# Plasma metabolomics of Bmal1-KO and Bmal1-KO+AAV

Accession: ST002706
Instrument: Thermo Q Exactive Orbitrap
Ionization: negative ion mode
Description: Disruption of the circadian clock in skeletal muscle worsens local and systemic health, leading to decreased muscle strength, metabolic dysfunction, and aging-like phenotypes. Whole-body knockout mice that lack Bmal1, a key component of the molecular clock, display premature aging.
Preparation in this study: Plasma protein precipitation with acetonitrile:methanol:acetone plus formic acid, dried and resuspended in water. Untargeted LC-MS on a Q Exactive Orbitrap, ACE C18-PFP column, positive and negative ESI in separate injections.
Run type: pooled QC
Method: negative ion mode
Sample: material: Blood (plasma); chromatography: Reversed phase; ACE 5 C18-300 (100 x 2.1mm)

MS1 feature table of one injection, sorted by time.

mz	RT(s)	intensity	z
312.032	218	2.4e4	-
156.076	218	2.0e4	-
310.024	219	4.6e4	1
197.963	219	3.5e4	-
253.070	219	3.4e4	-
89.991	219	8.6e4	-
174.002	219	9.7e4	-
201.038	219	7.5e4	-
84.990	220	4.0e4	-
90.027	221	4.7e4	-
99.008	221	3.9e4	-
89.991	222	7.1e4	-
92.006	223	5.1e4	-
100.004	224	4.3e4	-
89.991	224	7.3e4	-
93.007	227	2.6e4	-
92.006	229	4.9e4	-
92.006	231	4.5e4	-
89.991	232	7.8e4	-
72.992	232	4.2e4	-
289.936	233	1.7e5	-
213.001	233	1.6e5	-
280.989	233	1.5e5	1
259.006	233	1.3e5	-
405.028	233	1.0e5	-
232.988	233	7.5e4	-
173.009	233	6.7e4	-
129.019	233	5.0e4	-
427.010	233	3.9e4	-
261.941	233	3.2e4	-
274.971	233	3.1e4	-
121.044	233	3.0e4	-
245.946	233	2.9e4	-
348.977	233	2.5e4	-
161.962	233	2.3e4	-
357.923	233	2.2e4	-
100.004	233	5.8e4	-
156.975	233	4.3e4	-
92.006	235	4.8e4	-
92.006	239	5.0e4	-
